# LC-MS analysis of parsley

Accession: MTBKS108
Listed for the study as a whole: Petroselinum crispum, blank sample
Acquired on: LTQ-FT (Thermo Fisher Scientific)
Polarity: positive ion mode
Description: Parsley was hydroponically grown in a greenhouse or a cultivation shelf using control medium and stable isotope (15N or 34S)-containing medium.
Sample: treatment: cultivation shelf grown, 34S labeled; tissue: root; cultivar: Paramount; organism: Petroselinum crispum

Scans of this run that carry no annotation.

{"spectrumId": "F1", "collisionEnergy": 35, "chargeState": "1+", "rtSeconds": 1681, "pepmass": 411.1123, "peak_mz": [393.1243,392.3922,248.9434,381.1535,278.1808,231.0278,364.8380,380.3422,279.0508,293.0479,379.3767,213.2497,375.4060,356.9663,361.2619,311.1915,334.7574,401.8875,246.0215,394.2421,369.2480,356.0307], "rel": [100,36,16,14,12,12,11,10,8,8,8,7,6,6,5,5,5,5,5,4,4,4]}

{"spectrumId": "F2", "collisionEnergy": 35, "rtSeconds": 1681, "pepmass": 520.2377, "peak_mz": [166.0936,502.3384,298.0425,391.0112,447.0770,387.2456,507.9883,392.4308,343.0248,338.9950,444.1787,415.5057,503.1577,475.9252,357.2890,403.2447,203.0166,483.5643,501.4766,462.9244,358.3792,510.2732], "rel": [100,12,8,5,4,4,3,3,3,2,2,2,2,2,2,2,2,2,1,1,1,1]}

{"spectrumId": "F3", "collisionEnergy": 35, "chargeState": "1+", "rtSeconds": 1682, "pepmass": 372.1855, "peak_mz": [294.9110,354.8426,258.7360,222.8998,354.0304,114.8885,162.8799,133.0421,150.0339,257.8261,239.9491,241.0340,309.0409,127.0871,363.0641], "rel": [100,50,27,24,16,6,4,3,3,2,2,2,2,1,1]}

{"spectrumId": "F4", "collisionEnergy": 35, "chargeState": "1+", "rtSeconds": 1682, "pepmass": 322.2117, "peak_mz": [305.2176,234.1338,251.1202,177.1667], "rel": [100,45,41,1]}

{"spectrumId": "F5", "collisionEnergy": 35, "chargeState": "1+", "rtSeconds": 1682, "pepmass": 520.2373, "peak_mz": [166.1307,502.3564,504.6923,378.7615,402.2109,501.4682,355.0976,391.1024,310.2694,298.0466,343.9871,499.9197,354.1434,503.3762,220.8667,387.2325,487.4849,441.3139,409.1932,454.8644,508.1669,294.9004], "rel": [100,10,5,5,5,4,4,4,3,3,3,3,3,3,2,2,2,2,2,2,2,1]}

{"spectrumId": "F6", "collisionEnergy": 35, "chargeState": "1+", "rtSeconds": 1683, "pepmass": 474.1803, "peak_mz": [411.0492,393.0410,410.3737,374.8792,230.8965,276.7742,456.3447,248.9319,180.1179,356.1477,357.2249,331.2543,398.1510,455.7006,428.7580,326.2214,338.0695,454.7867,213.0218,438.3346,271.0739,420.7921], "rel": [100,55,25,19,13,10,10,9,5,5,4,2,2,2,2,2,2,1,1,1,1,1]}

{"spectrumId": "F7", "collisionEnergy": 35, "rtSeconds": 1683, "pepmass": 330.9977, "peak_mz": [289.8785,313.2661,253.0556,285.1860,314.0646,212.9868,295.2725,255.0890,242.0294,151.0041,241.1077,184.8629,168.1600,300.9884], "rel": [100,6,3,2,2,2,1,1,1,1,1,1,1,1]}

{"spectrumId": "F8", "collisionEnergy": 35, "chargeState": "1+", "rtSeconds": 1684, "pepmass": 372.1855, "peak_mz": [294.9488,354.8520,258.8724,222.9102,354.2146,192.7955,114.9227,162.7945,240.9279,257.9106,240.0085,150.0322,276.8779,132.9780,309.3430,352.9863,336.3671,340.0476], "rel": [100,46,27,23,19,8,5,3,3,3,2,2,2,1,1,1,1,1]}

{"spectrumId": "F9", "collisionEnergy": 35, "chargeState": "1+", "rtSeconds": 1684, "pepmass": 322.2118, "peak_mz": [305.2108,234.1289,251.1235,177.0172], "rel": [100,49,41,1]}

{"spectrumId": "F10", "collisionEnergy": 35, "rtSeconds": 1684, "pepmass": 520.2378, "peak_mz": [166.0945,502.0161,298.0763,463.9114,510.7618,507.9403,484.0974,373.1212,387.2109,513.7875,485.3052,358.1760,208.0919,295.0966,241.9925,379.1816,444.2499,441.8013,497.9482,457.0937,482.4916,508.6968], "rel": [100,8,3,3,2,2,2,2,2,2,2,2,2,2,2,2,1,1,1,1,1,1]}

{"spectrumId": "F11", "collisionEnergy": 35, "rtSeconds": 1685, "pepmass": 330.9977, "peak_mz": [289.9545,313.1792,312.3130,253.0191,314.1331,321.9674,254.9476,285.2211,167.9702,150.9245,240.2216,295.1998,242.1625,268.2058,265.1478,228.8958,307.7293,308.9201,241.0902], "rel": [100,12,10,5,4,3,3,2,2,2,2,2,2,2,1,1,1,1,1]}

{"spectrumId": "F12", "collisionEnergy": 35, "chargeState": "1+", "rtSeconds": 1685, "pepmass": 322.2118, "peak_mz": [268.1625,306.2048,307.2992,235.1715,252.1573,212.0328,234.1759,253.2493,236.1446], "rel": [100,12,4,4,3,3,1,1,1]}

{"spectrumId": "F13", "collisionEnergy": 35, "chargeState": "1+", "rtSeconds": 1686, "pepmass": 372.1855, "peak_mz": [294.8758,354.8380,258.9162,222.8697,354.1870,192.9186,115.0422,257.9259,240.0114,162.8878,353.3030,133.0020,309.0313,150.0010,240.9951,144.9438], "rel": [100,48,27,24,13,8,7,6,3,3,3,2,1,1,1,1]}

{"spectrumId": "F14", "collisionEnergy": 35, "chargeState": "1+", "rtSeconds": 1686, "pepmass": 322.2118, "peak_mz": [305.2078,234.1215,251.1408,176.9939], "rel": [100,48,39,1]}

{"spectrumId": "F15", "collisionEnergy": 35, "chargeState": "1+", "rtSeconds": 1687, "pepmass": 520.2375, "peak_mz": [165.9993,298.3205,502.3624,508.4091,391.2063,297.7004,401.3862,388.0208,372.3391,416.2484,355.3051], "rel": [100,5,4,3,2,2,1,1,1,1,1]}

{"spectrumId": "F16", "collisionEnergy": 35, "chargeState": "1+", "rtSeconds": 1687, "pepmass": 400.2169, "peak_mz": [382.3865,294.9675,336.3059,381.6885,223.0364,370.0829,258.9051,390.7716,309.9436,268.0690,354.3892,287.2377,391.6542,364.4141,339.9028,356.0118,346.1485,383.3312,274.1278,114.9856,321.3179,192.9008], "rel": [100,32,18,15,10,9,9,7,7,7,6,5,5,5,5,5,4,4,4,4,3,3]}

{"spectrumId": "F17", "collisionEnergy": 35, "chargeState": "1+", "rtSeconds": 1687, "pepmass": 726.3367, "peak_mz": [554.8002,606.2851,628.4609,610.3580,708.3703,590.3172,498.3458,443.9702,714.6741,632.7658,667.4509,674.0972,633.6104,525.3483,597.4573,585.6241,611.2548,468.3020,563.5759,636.2313,338.8610,502.4037], "rel": [100,94,65,64,59,51,48,47,42,41,38,37,37,36,33,26,24,22,22,21,18,14]}

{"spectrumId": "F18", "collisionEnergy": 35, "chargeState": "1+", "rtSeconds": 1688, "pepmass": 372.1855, "peak_mz": [294.9158,354.7366,258.8226,223.0764,353.9157,114.8928,192.9753,258.0234,240.0865,162.9697,133.0316,150.1176,241.0727,352.7403,144.9457], "rel": [100,49,25,16,7,6,4,3,3,2,2,1,1,1,1]}

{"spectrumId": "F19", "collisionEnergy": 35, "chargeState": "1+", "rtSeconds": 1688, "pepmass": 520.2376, "peak_mz": [165.9796,298.1809,502.3786,503.2716], "rel": [100,6,4,2]}

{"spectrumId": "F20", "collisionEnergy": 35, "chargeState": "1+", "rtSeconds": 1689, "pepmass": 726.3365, "peak_mz": [710.9913,633.4078,537.0845,564.4583,672.4188,664.5444,593.5442,310.2294,611.5379,329.1039,546.5885,552.2570,608.2922,682.3780,579.5009,522.2834,377.2897,707.7181,594.6204,381.1902,513.5276], "rel": [100,74,65,63,55,50,43,43,36,27,27,25,23,22,21,21,16,14,14,12,10]}

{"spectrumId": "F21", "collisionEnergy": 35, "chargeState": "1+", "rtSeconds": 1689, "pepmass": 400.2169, "peak_mz": [382.2392,294.7995,258.9053,354.3879,223.0144,364.3405,383.2751,268.1813,365.2141,336.2767,340.3124,178.2040,284.2391,115.0937,277.1644,269.8204,338.2298,280.0148,318.3253,162.8960,130.1312,255.9059], "rel": [100,28,15,9,9,6,5,5,4,4,3,3,2,2,2,2,2,2,2,2,2,2]}

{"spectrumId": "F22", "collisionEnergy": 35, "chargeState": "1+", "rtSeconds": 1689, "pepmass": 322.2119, "peak_mz": [305.2128,234.1204,251.1198,177.0862], "rel": [100,45,38,1]}

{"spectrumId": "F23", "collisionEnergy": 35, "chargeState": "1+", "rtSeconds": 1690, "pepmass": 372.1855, "peak_mz": [295.0393,354.8209,258.8973,222.8679,192.8906,354.1270,115.0264,257.9972,353.3388,240.9934,162.8773,240.0101,132.9651,150.1009,277.0740,145.0204,257.0782], "rel": [100,58,31,29,10,10,9,3,3,3,3,3,3,3,2,1,1]}

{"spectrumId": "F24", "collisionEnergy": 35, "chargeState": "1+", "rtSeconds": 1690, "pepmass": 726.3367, "peak_mz": [708.3655,592.6639,707.6273,690.4452,498.2725,594.3378,541.3522,435.0538,543.1869,455.7898,564.9794,229.8894,481.2228,552.6231,424.4050,633.4407,522.2334,651.3803,609.5051,529.2847,628.7126,225.1798], "rel": [100,67,58,56,41,40,37,34,33,32,21,20,20,19,16,16,14,13,11,11,11,10]}

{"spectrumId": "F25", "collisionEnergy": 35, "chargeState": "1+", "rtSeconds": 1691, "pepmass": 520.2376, "peak_mz": [166.0806,298.2292,503.1637,294.9089,502.0949,387.3629], "rel": [100,7,2,2,1,1]}

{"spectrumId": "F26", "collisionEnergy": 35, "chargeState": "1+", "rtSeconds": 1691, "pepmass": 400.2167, "peak_mz": [382.3510,295.1317,258.8933,354.2574,222.9555,381.1095,177.9315,193.0524,144.9432,379.2315,353.4307,175.1446,270.0966,340.1300,229.1581,277.0102,241.2431,355.2999,163.0213,361.7263,390.8582,160.1959], "rel": [100,28,15,9,9,7,7,5,4,4,3,3,3,3,3,3,3,3,3,2,2,2]}

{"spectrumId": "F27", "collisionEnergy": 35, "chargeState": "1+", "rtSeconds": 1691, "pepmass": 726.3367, "peak_mz": [708.9318,657.3870,634.3659,470.1134,341.0486,655.5079,408.1418,565.6999,334.0985,595.0766,491.8488,492.9428,642.8867,683.3286,598.4255,538.4827,435.0775,575.4147,640.3530,472.7495,564.3453,337.2239], "rel": [100,89,62,56,55,54,40,39,34,33,30,26,26,25,25,24,20,20,18,14,12,9]}

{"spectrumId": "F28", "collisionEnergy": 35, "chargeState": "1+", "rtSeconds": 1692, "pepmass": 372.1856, "peak_mz": [295.0224,354.7345,258.8472,222.8545,294.3606,192.8132,114.9939,258.1059,162.9217,240.0692,150.0312,240.9922,276.8474,132.9762,144.9958], "rel": [100,61,26,25,15,8,7,6,3,3,2,2,2,2,2]}

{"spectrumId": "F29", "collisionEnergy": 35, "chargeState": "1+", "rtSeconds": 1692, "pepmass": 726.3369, "peak_mz": [498.1862,708.4586,551.3355,486.2850,688.4741,552.5056,678.4485,682.3574,524.2996,597.0688,564.3510,594.4223,626.3179,370.0146,671.5694,369.4100,231.2061,492.7298], "rel": [100,94,78,62,60,55,53,53,49,44,35,27,23,20,14,13,11,10]}

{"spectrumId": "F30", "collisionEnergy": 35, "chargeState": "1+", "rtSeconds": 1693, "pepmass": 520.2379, "peak_mz": [166.0071,298.0358,294.9263], "rel": [100,6,1]}
